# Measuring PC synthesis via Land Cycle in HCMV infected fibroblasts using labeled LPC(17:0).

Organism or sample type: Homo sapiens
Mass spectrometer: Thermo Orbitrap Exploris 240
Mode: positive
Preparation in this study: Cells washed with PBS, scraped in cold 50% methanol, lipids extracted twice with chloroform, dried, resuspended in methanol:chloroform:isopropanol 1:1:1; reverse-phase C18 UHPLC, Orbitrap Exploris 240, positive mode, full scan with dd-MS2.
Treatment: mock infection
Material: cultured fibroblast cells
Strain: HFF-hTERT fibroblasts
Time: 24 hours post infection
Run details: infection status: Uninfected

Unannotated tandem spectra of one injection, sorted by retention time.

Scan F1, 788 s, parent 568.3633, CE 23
# > 10 %
74.930; 136.893; 194.105; 378.877; 483.272

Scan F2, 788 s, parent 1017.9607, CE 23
# > 10 %
221.085; 223.064; 225.044; 239.095; 299.062; 355.070; 356.071; 359.029; 415.035; 429.090

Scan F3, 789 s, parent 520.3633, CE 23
# > 10 %
55.422; 64.462; 76.329; 80.771; 81.968; 84.757; 99.330; 121.686; 145.761; 147.585

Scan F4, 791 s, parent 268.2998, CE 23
# > 10 %
268.300
# ≤ 10 %
91.024; 102.087; 181.797; 202.066; 202.875

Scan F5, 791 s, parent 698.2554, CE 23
# > 10 %
91.110; 102.128; 221.084; 239.095; 295.104; 369.123; 397.332; 481.425; 509.456; 537.488

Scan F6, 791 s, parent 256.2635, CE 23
# > 10 %
256.263
# ≤ 10 %
256.186

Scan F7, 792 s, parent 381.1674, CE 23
# > 10 %
381.167
# ≤ 10 %
335.386

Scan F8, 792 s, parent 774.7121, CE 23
# > 10 %
184.074; 200.872; 202.066; 369.353; 483.281; 518.165; 539.488; 557.888; 628.005; 636.272

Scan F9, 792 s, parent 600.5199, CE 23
# > 10 %
104.957; 187.240; 232.775; 259.315; 272.724; 372.261; 389.071

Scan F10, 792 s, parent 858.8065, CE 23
# > 10 %
102.128; 202.089; 771.490
# ≤ 10 %
207.999; 396.787; 694.701

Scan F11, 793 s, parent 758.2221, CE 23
# > 10 %
184.073; 225.043; 239.095; 281.051; 299.062; 355.070; 359.028; 415.037; 429.088; 503.107

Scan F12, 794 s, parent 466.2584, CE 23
# > 10 %
88.076; 98.924; 190.961; 201.852; 255.018; 352.795

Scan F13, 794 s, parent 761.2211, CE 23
# > 10 %
184.073; 299.062
# ≤ 10 %
202.089; 300.062; 301.059; 358.072; 416.037; 430.088; 431.088; 506.108

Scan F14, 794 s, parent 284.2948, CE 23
# > 10 %
284.294

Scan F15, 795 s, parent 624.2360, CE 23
# > 10 %
66.944; 75.072; 183.926; 239.096

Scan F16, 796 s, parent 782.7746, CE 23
# > 10 %
82.057; 102.122; 102.124; 102.128; 184.074; 377.346; 481.426; 523.216; 599.506

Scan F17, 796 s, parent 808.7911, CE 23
# > 10 %
89.961; 102.128; 129.864; 184.073; 202.089; 307.058; 727.760

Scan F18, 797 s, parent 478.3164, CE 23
# > 10 %
71.947; 125.989; 290.965; 302.709; 318.804; 346.360; 355.146; 366.236

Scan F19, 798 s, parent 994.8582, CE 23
# > 10 %
109.101; 187.972; 290.018; 335.124; 384.925; 386.962; 649.593; 695.575; 773.603; 973.630

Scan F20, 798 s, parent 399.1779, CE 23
# > 10 %
399.178
# ≤ 10 %
116.107; 134.118; 380.352; 381.355

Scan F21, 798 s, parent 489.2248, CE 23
# > 10 %
489.225
# ≤ 10 %
63.046; 78.040; 295.275; 296.170; 377.189; 400.985; 407.723; 418.996; 433.249

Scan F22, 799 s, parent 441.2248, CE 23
# > 10 %
441.224
# ≤ 10 %
77.101; 78.041; 117.013; 129.826; 356.260

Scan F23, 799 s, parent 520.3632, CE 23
# > 10 %
109.104; 124.885; 171.927; 261.860; 406.839; 462.941

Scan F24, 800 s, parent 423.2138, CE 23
# > 10 %
423.214
# ≤ 10 %
51.071; 69.988; 89.060; 91.909; 133.086; 133.995; 163.975

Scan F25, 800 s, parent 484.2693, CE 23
# > 10 %
89.060; 399.177; 467.357; 484.275
# ≤ 10 %
106.084; 115.074; 122.938; 133.085; 177.111; 202.066

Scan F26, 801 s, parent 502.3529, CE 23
# > 10 %
116.079; 149.045; 202.066; 202.089; 209.969; 246.797; 281.051; 299.062; 415.036; 498.360

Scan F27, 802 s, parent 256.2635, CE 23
# > 10 %
256.263
# ≤ 10 %
256.185

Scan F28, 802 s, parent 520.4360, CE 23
# > 10 %
71.072; 85.078; 202.089; 228.148; 238.119

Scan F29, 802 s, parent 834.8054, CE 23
# > 10 %
102.128; 221.084; 239.095; 299.063; 355.071; 356.072; 357.069; 588.532; 747.489; 824.549

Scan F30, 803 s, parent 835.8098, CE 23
# > 10 %
102.128; 202.089; 207.997; 355.070; 356.071; 357.069; 358.069; 421.195; 615.023; 748.494

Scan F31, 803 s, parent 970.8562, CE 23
# > 10 %
118.927; 202.066; 202.089; 323.018; 349.763; 488.167; 649.590; 671.576; 801.527; 832.357

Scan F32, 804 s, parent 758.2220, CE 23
# > 10 %
184.073; 225.043; 239.094; 281.051; 299.062; 355.070; 359.028; 415.036; 429.089; 503.107

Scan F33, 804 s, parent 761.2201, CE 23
# > 10 %
184.073; 299.062; 300.062; 505.107
# ≤ 10 %
202.066; 416.036; 417.035; 431.089; 504.111; 506.104

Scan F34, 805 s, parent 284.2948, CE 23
# > 10 %
284.295

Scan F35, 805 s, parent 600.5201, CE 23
# > 10 %
81.873; 92.867; 106.883; 138.067; 398.085; 426.212; 513.197; 589.234

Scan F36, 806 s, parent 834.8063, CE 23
# > 10 %
102.128; 207.998; 357.067; 400.979; 651.535

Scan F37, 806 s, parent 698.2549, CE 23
# > 10 %
102.128; 221.084; 239.094; 295.103; 369.123; 375.275; 397.332; 481.426; 509.457; 537.488

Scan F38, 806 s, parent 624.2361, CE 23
# > 10 %
79.522; 108.398; 116.682; 120.341; 171.281; 295.103

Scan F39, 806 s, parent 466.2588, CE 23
# > 10 %
128.867; 159.136; 202.066; 237.205

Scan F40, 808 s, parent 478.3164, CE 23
# > 10 %
126.695; 142.590; 235.035; 443.980; 466.404

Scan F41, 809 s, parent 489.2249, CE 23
# > 10 %
489.225
# ≤ 10 %
55.963; 114.943; 377.189; 433.250

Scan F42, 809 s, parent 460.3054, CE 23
# > 10 %
85.047; 179.970; 183.967; 432.106

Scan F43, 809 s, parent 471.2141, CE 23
# > 10 %
471.214
# ≤ 10 %
55.934; 72.913; 89.060; 144.098; 155.174; 174.172; 203.957; 237.133

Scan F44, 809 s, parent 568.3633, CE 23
# > 10 %
85.017; 132.104; 134.852; 141.818; 253.297; 483.273

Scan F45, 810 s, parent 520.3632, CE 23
# > 10 %
55.932; 98.093; 156.937; 159.085; 202.089; 214.010; 265.929; 356.173; 516.452; 517.069

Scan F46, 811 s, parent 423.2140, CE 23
# > 10 %
423.214
# ≤ 10 %
54.074; 89.060; 133.085; 202.066; 230.957; 244.256; 333.810

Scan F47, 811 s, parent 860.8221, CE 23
# > 10 %
102.128
# ≤ 10 %
108.033; 480.684; 495.067; 549.854

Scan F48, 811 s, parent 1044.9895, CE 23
# > 10 %
137.466; 270.654; 276.197; 330.527; 338.311; 400.577; 492.729

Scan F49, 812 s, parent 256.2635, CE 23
# > 10 %
256.263

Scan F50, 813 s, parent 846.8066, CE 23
# > 10 %
99.025; 102.128; 107.967; 648.120; 661.612; 693.098; 787.065; 839.807

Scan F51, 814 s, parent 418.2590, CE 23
# > 10 %
73.055; 98.878; 183.101; 267.250; 300.247; 409.269

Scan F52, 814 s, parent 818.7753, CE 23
# > 10 %
102.128; 157.873; 202.089; 278.317; 345.795; 431.484; 445.211; 756.951

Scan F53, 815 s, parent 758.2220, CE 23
# > 10 %
149.045; 184.074; 239.095; 281.051; 299.062; 355.069; 359.029; 415.036; 429.089; 503.107

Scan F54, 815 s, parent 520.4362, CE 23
# > 10 %
63.907; 71.882; 101.087; 113.979; 279.325; 489.664

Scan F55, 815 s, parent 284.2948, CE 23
# > 10 %
284.294

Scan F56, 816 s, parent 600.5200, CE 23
# > 10 %
70.088; 86.101; 114.856; 182.057; 225.833; 240.146; 415.252

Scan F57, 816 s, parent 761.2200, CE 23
# > 10 %
184.073; 299.062
# ≤ 10 %
282.054; 300.062; 301.061; 357.067; 432.087; 503.106; 504.109; 601.052

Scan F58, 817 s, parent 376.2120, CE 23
# > 10 %
68.888; 78.948; 92.942; 107.902; 112.977; 147.140; 376.214

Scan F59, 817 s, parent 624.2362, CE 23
# > 10 %
71.056; 91.901; 94.941; 146.828; 202.066; 467.553

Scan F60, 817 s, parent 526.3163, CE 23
# > 10 %
89.002; 89.060; 107.967; 109.975; 132.885; 133.086; 188.047; 327.201; 441.224; 488.553
